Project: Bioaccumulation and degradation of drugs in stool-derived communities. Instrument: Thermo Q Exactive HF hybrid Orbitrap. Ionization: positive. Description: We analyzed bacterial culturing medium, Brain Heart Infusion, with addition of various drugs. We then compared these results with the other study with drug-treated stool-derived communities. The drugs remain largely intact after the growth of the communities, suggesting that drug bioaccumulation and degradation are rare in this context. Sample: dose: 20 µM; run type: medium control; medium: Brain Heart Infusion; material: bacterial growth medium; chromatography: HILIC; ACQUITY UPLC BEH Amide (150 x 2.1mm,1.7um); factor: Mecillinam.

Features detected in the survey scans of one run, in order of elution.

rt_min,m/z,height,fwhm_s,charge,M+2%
0.68,336.167,1.1e6,2,-,-
0.68,172.133,8.2e5,3,-,-
0.68,246.134,5.5e5,4,-,-
0.68,339.137,2.5e6,4,-,-
0.68,135.055,7.5e5,3,-,-
0.68,250.155,6.7e5,4,-,-
0.69,236.963,4.2e6,5,-,-
0.69,421.245,1.3e6,3,-,-
0.69,301.118,1.2e6,3,-,-
0.69,176.951,8.9e5,7,-,-
0.69,313.144,6.8e5,43,-,-
0.69,292.030,5.5e5,4,-,-
0.70,149.071,3.4e6,4,-,-
0.70,217.977,2.6e6,8,-,-
0.70,117.006,2.6e6,6,-,-
0.70,128.514,2.3e6,6,-,-
0.70,60.045,1.4e6,2,-,-
0.70,241.082,8.7e5,2,-,-
0.70,219.142,7.7e5,4,-,-
0.70,188.092,1.4e6,5,-,-
0.70,370.234,1.2e6,7,-,-
0.71,170.101,9.9e5,4,-,-
0.71,204.087,9.7e5,3,-,-
0.71,177.102,6.0e5,4,-,-
0.72,124.087,4.7e6,6,-,-
0.72,227.139,4.5e6,7,-,-
0.72,128.071,2.5e6,6,-,-
0.72,207.186,2.4e6,5,-,-
0.72,220.976,1.9e6,8,-,-
0.72,236.095,1.4e6,6,-,-
0.72,221.968,1.3e6,5,-,-
0.72,198.113,1.1e6,10,-,-
0.72,172.097,1.1e6,6,-,-
0.72,368.903,8.6e5,2,-,-
0.72,111.021,8.1e5,13,-,-
0.72,223.988,8.0e5,10,-,-
0.72,108.001,7.3e5,4,-,-
0.72,233.095,7.2e5,4,-,-
0.72,143.082,7.0e5,5,-,-
0.72,280.165,5.2e5,2,-,-
0.72,260.976,4.9e5,3,-,-
0.72,147.092,4.8e5,4,-,-
0.72,169.977,4.6e5,9,-,-
0.72,278.015,4.2e5,2,-,-
0.72,441.999,4.2e5,4,-,-
0.72,130.967,4.1e5,2,-,-
0.72,529.266,3.9e5,4,-,-
0.72,122.097,4.3e6,3,-,-
0.72,168.063,2.6e6,2,-,-
0.72,229.155,2.2e6,4,1,-
0.72,241.170,1.7e6,4,1,-
0.72,213.102,1.5e6,4,-,-
0.72,201.123,1.4e6,5,-,-
0.72,199.975,1.2e6,3,-,-
0.72,263.999,1.1e6,2,-,-
0.72,309.156,1.1e6,4,-,-
0.72,301.176,7.5e5,3,-,-
0.72,237.123,7.1e5,5,-,-
0.72,163.087,6.1e5,7,-,-
0.72,296.069,6.0e5,4,-,-
0.72,296.033,5.7e5,2,-,-
0.72,280.181,5.3e5,2,-,-
0.72,333.057,4.3e5,4,-,-
0.72,139.095,3.8e5,3,-,-
0.72,96.045,3.6e5,5,-,-
0.73,331.915,1.2e6,2,-,-
0.73,239.139,9.6e5,5,-,-
0.73,301.048,8.4e5,3,-,-
0.73,288.134,7.0e5,5,-,-
0.73,201.069,4.0e5,5,-,-
0.73,260.999,3.9e5,5,-,-
0.73,103.956,3.4e5,22,-,-
0.74,139.988,1.2e6,18,-,-
0.74,208.097,1.2e6,4,-,-
0.74,342.075,8.8e5,3,-,-
0.74,227.011,6.0e5,2,-,-
0.74,282.145,5.5e5,3,-,-
0.74,209.944,3.8e5,4,-,-
0.74,196.097,3.7e5,7,-,-
0.74,153.066,3.3e5,2,-,-
0.74,156.066,3.9e6,3,-,-
0.74,174.076,2.4e6,3,-,-
0.74,186.981,1.5e6,17,-,-
0.74,511.255,9.4e5,6,-,-
0.74,218.976,6.6e5,6,-,-
0.74,196.058,5.4e5,2,-,-
0.74,439.132,4.8e5,4,-,-
0.74,680.480,4.4e5,6,-,-
0.74,125.079,4.1e5,3,-,-
0.74,226.012,3.4e5,17,-,-
0.76,291.134,6.0e5,8,-,-
0.76,140.996,5.3e5,14,-,-
0.76,122.060,4.7e5,6,-,-
0.77,184.986,3.4e6,20,1,-
0.77,113.964,1.9e6,23,-,-
0.77,317.030,1.2e6,5,-,-
0.77,287.889,8.6e5,6,-,-
0.77,287.142,6.9e5,6,-,-
0.77,358.057,6.9e5,5,-,-
0.77,212.092,6.6e5,9,-,-
0.77,141.983,5.1e5,16,-,-
0.77,270.181,4.7e5,12,-,-
0.77,345.079,4.3e5,3,-,-
0.77,167.154,3.5e5,12,-,-
0.77,169.076,4.5e6,3,-,-
0.77,205.170,4.1e6,6,1,-
0.77,227.154,3.8e6,6,1,-
0.77,328.915,1.5e6,9,-,-
0.77,159.113,1.4e6,7,-,-
0.77,291.155,1.3e6,7,-,-
0.77,266.165,1.2e6,7,-,-
0.77,110.065,1.1e6,3,-,-
0.77,261.145,9.0e5,5,-,-
0.77,296.135,7.4e5,6,-,-
0.77,89.507,7.1e5,14,-,-
0.77,247.108,7.0e5,5,-,-
0.77,425.972,6.2e5,7,-,-
0.77,269.113,6.2e5,3,-,-
0.77,95.061,5.2e5,11,-,-
0.77,473.117,5.0e5,5,-,-
0.77,359.265,4.7e5,4,-,-
0.77,305.899,4.4e5,7,-,-
0.77,376.059,3.9e5,3,-,-
0.77,287.160,3.9e5,14,-,-
0.77,143.959,3.7e5,18,-,-
0.77,266.150,3.7e5,8,-,-
0.78,158.081,2.1e6,5,-,-
0.78,224.012,9.7e5,14,-,-
0.78,70.066,7.1e5,9,-,-
0.78,184.097,7.0e5,4,-,-
0.78,130.159,6.3e5,9,-,-
0.78,252.123,6.2e5,6,-,-
0.78,202.108,3.9e5,5,-,-
0.78,298.176,3.3e5,9,-,-
0.79,176.092,2.1e6,2,-,-
0.79,255.134,9.7e5,7,-,-
0.79,235.108,7.4e5,7,-,-
0.79,227.995,4.4e5,2,-,-
0.79,97.969,1.1e6,16,-,-
0.79,180.102,9.2e5,5,-,-
0.79,178.086,4.2e5,5,-,-
0.79,455.287,3.5e5,8,-,-
0.80,80.021,2.1e6,5,-,-
0.80,257.150,2.0e6,5,1,-
0.80,197.092,1.7e6,3,1,-
0.80,321.069,1.2e6,4,1,-
0.80,336.190,8.0e5,5,-,-
0.80,335.033,4.6e5,8,-,-
0.80,236.053,4.4e5,2,-,-
0.80,171.113,4.2e5,9,-,-
0.80,111.056,3.5e5,5,-,-
0.81,130.086,2.0e6,5,-,-
0.81,159.969,1.9e6,16,-,-
0.81,168.113,1.9e6,5,-,-
0.81,180.990,1.7e6,16,-,-
0.81,441.271,1.2e6,5,-,-
0.81,200.996,1.0e6,15,-,-
0.81,211.126,9.5e5,7,-,-
0.81,280.043,9.4e5,4,-,-
0.81,210.113,8.1e5,6,-,-
0.81,238.107,7.9e5,7,-,-
0.81,234.134,7.4e5,3,-,-
0.81,194.104,6.3e5,4,-,-
0.81,270.017,3.7e5,3,-,-
0.81,138.995,3.0e6,16,-,-
0.81,344.218,2.6e6,8,-,-
0.81,110.065,2.3e6,3,1,-
0.81,245.150,1.8e6,7,-,-
0.81,437.117,1.6e6,4,1,-
0.81,271.165,1.4e6,7,-,-
0.81,423.103,1.2e6,3,1,-
0.81,493.266,9.3e5,4,1,-
0.81,396.213,6.0e5,3,-,-
0.81,214.107,4.6e5,10,-,-
0.81,366.200,3.9e5,7,-,-
0.81,200.085,3.7e5,5,-,-
0.81,237.135,3.4e5,7,-,-
0.81,252.134,3.4e5,7,-,-
0.82,98.512,3.3e6,22,-,-
0.82,129.066,9.0e5,5,-,-
0.82,172.133,5.4e5,5,-,-
0.82,123.097,4.5e5,4,-,-
0.82,464.128,4.4e5,2,-,-
0.82,387.088,4.3e5,3,-,-
0.82,307.979,3.9e5,3,-,-
0.82,97.515,3.5e5,7,-,-
0.82,478.143,3.4e5,4,-,-
0.83,113.035,1.0e6,4,-,-
0.83,279.133,5.5e5,10,-,-
0.83,110.522,4.3e5,9,-,-
0.83,192.069,1.3e6,6,-,-
0.83,340.059,9.9e5,5,-,-
0.83,328.177,6.4e5,4,-,-
0.83,192.077,6.0e5,6,-,-
0.83,255.170,5.8e5,6,-,-
0.83,267.133,4.3e5,6,-,-
0.83,252.084,4.0e5,5,-,-
0.83,179.079,3.5e5,4,-,-
0.84,88.112,4.3e6,13,-,-
0.84,299.033,1.8e6,5,1,-
0.84,277.139,1.2e6,7,-,-
0.84,326.043,1.1e6,5,-,-
0.84,294.054,6.6e5,5,-,-
0.85,115.087,1.8e6,5,-,-
0.85,152.071,1.0e6,10,-,-
0.85,480.155,8.9e5,3,1,-
0.85,143.082,6.3e5,5,-,-
0.85,187.108,6.2e5,5,-,-
0.85,197.111,2.2e6,6,-,-
0.85,116.144,1.5e6,15,-,-
0.85,172.097,1.5e6,9,-,-
0.85,285.017,1.4e6,4,-,-
0.85,398.022,1.2e6,6,-,-
0.85,216.086,1.1e6,34,-,-
0.85,153.102,4.5e5,7,-,-
0.85,285.145,4.2e5,14,-,-
0.86,477.244,1.0e6,4,1,-
0.86,466.141,9.4e5,5,-,-
0.86,280.037,7.1e5,3,-,-
0.86,284.101,6.0e5,6,-,-
0.86,283.109,5.3e5,11,-,-
0.86,305.113,4.8e5,9,-,-
0.86,345.222,4.6e5,8,-,-
0.86,239.103,4.2e5,7,-,-
0.87,80.025,3.7e6,2,-,-
0.87,60.045,3.2e6,22,-,-
0.87,509.181,1.1e6,4,1,-
0.87,141.102,7.9e5,6,-,-
0.87,171.076,3.9e5,5,-,-
0.87,109.023,3.6e5,12,-,-
0.87,136.062,4.2e6,7,1,-
0.87,99.056,3.2e6,5,-,-
0.87,268.166,1.6e6,8,-,-
0.87,252.150,1.4e6,7,1,50
0.87,245.095,1.3e6,3,-,-
0.87,328.059,1.3e6,7,-,-
0.87,74.523,9.6e5,6,-,-
0.87,266.090,8.7e5,5,-,-
0.87,455.262,8.5e5,4,-,-
0.87,209.129,8.0e5,6,-,-
0.87,481.139,7.1e5,3,-,-
0.87,74.525,6.6e5,7,-,-
0.87,144.081,4.7e5,14,-,-
0.87,337.139,4.5e5,5,-,-
0.87,288.192,4.4e5,5,-,-
0.88,323.080,1.7e6,7,1,-
0.88,177.139,1.1e6,9,-,-
0.88,233.103,8.5e5,5,-,-
0.88,113.108,6.4e5,8,-,-
0.88,229.131,5.5e5,6,-,-
0.88,467.287,4.1e5,8,-,-
0.88,156.175,3.9e5,4,-,-
0.88,141.066,3.5e5,5,-,-
0.89,170.081,1.8e6,7,1,-
0.89,257.165,1.6e6,8,-,-
0.89,524.180,9.7e5,5,1,-
0.89,539.239,6.6e5,3,-,-
0.89,127.050,6.3e5,6,-,-
0.89,369.086,4.7e5,6,-,-
0.90,243.149,4.1e6,8,-,-
0.90,183.095,3.0e6,6,-,-
0.90,274.119,6.5e5,7,-,-
0.90,230.140,6.5e5,9,-,-
0.90,491.259,5.0e5,5,-,-
0.91,338.080,2.9e6,5,1,-
0.91,470.261,1.7e6,4,1,-
0.91,379.106,8.4e5,4,-,-
0.91,469.277,5.7e5,3,-,-
0.91,487.258,4.7e5,6,-,-
0.91,323.127,3.3e5,9,-,-
0.92,61.040,4.5e6,1,-,-
0.92,261.127,3.7e6,10,1,-
0.92,114.055,3.6e6,7,1,-
0.92,131.082,2.1e6,5,-,-
0.92,118.065,1.9e6,41,1,-
0.92,245.092,7.8e5,4,-,-
0.92,193.088,5.7e5,3,-,-
0.92,154.159,5.6e5,10,-,-
0.92,223.181,5.1e5,9,-,-
0.92,539.180,4.1e5,4,-,-
0.92,305.161,3.9e5,3,-,-
0.92,333.931,3.7e5,2,-,-
0.92,160.964,3.6e5,4,-,-
0.92,485.260,3.4e5,3,-,-
0.92,238.134,1.7e6,7,-,-
0.92,210.114,1.5e6,5,-,-
0.92,215.070,7.7e5,5,-,-
0.92,266.052,5.1e5,5,-,-
0.92,216.077,3.6e5,7,-,-
0.93,538.196,5.8e5,5,-,-
0.94,282.120,1.9e6,5,-,-
0.94,263.122,1.1e6,7,-,-
0.94,201.991,1.0e6,4,-,-
0.94,105.070,8.4e5,8,-,-
0.94,163.087,7.1e5,8,-,-
0.94,199.087,5.9e5,10,-,-
0.94,204.087,3.6e6,7,1,-
0.94,116.071,3.5e6,7,1,-
0.94,249.135,8.5e5,7,-,-
0.94,342.075,7.6e5,6,-,-
0.94,337.096,4.4e5,7,-,-
0.95,294.118,2.9e6,8,-,-
0.95,197.128,2.7e6,12,1,-
0.95,238.119,9.1e5,7,-,-
0.95,265.118,5.2e5,11,-,-
0.95,175.123,5.1e5,7,-,-
0.95,516.164,4.8e5,2,-,-
0.96,202.107,7.9e5,5,-,-
0.96,192.088,7.2e5,7,-,-
0.96,258.074,5.9e5,4,-,-
0.96,209.165,1.5e6,13,-,-
0.96,249.123,8.5e5,8,-,-
0.97,182.081,2.6e6,7,1,-
0.97,315.064,1.2e6,4,-,-
0.97,515.180,8.5e5,3,-,-
0.97,493.148,5.6e5,3,-,-
0.97,483.243,5.2e5,4,-,-
0.97,295.122,3.5e5,7,-,-
0.97,270.095,3.4e5,11,-,-
0.98,204.123,4.2e6,5,1,-
0.98,226.069,1.6e6,7,-,-
0.98,205.064,9.7e5,8,-,-
0.98,265.001,9.7e5,3,-,-
0.98,129.066,8.1e5,7,-,-
0.98,60.537,7.0e5,10,-,-
0.98,483.293,6.5e5,4,-,-
0.98,223.144,5.8e5,7,-,-
0.98,60.538,5.1e5,10,-,-
0.98,485.276,5.0e5,8,-,-
0.98,200.139,5.0e5,8,-,-
0.98,164.071,4.9e5,7,-,-
0.98,639.226,4.4e5,7,-,-
0.98,306.027,4.4e5,3,-,-
0.98,369.165,3.4e5,10,-,-
0.98,200.111,3.2e6,8,-,-
0.98,190.107,2.5e6,6,1,-
0.98,154.990,1.9e6,8,-,-
0.98,85.040,1.2e6,6,-,-
0.98,200.092,1.1e6,10,-,-
0.98,158.118,1.0e6,24,-,-
0.98,151.042,8.0e5,4,-,-
0.98,100.040,6.4e5,3,-,-
0.98,133.032,6.4e5,4,-,-
0.98,345.038,4.5e5,5,-,-
0.98,273.017,4.3e5,7,-,-
0.98,162.076,4.2e5,5,-,-
0.99,72.081,1.8e6,27,-,-
0.99,414.096,9.9e5,4,1,-
0.99,455.122,6.6e5,5,-,-
0.99,371.054,6.1e5,4,-,-
0.99,470.170,3.7e5,3,-,-
1.00,280.106,1.6e6,11,-,-
1.00,144.102,7.8e5,10,-,-
1.00,233.059,5.1e5,6,-,-
1.00,250.967,3.6e5,6,-,-
1.00,313.176,3.4e5,11,-,-
1.00,373.245,5.6e5,6,-,-
1.00,378.201,4.4e5,10,-,-
1.01,74.097,4.4e6,3,-,-
1.01,356.218,3.9e6,7,1,-
1.01,213.980,3.3e6,6,-,-
1.01,287.208,1.5e6,6,1,-
1.01,300.192,1.2e6,8,1,-
1.01,298.116,9.7e5,6,-,-
1.01,231.990,9.1e5,6,-,-
1.01,291.994,8.2e5,5,-,-
1.01,505.275,8.0e5,6,-,-
1.01,268.118,6.7e5,6,-,-
1.01,107.061,5.3e5,6,-,-
1.01,173.092,5.1e5,7,-,-
1.01,164.074,4.1e5,4,-,-
1.01,285.126,4.0e5,6,-,-
1.01,451.255,3.3e5,10,-,-
1.02,169.079,2.4e6,6,-,-
1.02,129.102,2.3e6,6,-,-
1.02,357.038,1.8e6,5,-,-
1.02,398.065,1.3e6,5,-,-
1.02,259.108,1.2e6,8,1,-
1.02,224.118,9.7e5,7,-,-
1.02,265.191,9.2e5,5,-,-
1.02,456.318,8.4e5,6,-,-
1.02,386.065,8.1e5,5,-,-
1.02,269.150,7.7e5,8,-,-
1.02,174.076,6.5e5,8,-,-
1.02,144.066,6.4e5,11,-,-
1.02,165.102,5.8e5,25,-,-
1.02,413.112,5.5e5,4,-,-
1.02,473.261,4.2e5,14,-,-
1.02,144.138,4.1e5,10,-,-
1.02,236.176,3.6e5,8,-,-
1.02,161.092,3.5e5,3,-,-
1.02,231.134,1.7e6,7,-,-
1.02,439.110,4.5e5,8,-,-
1.03,372.064,3.9e5,4,-,-
1.04,433.242,2.2e6,11,1,-
1.04,257.150,2.0e6,11,1,-
1.04,352.184,1.3e6,10,-,-
1.04,212.128,9.7e5,6,-,-
1.04,223.108,5.9e5,6,-,-
1.04,205.097,4.9e5,4,-,-
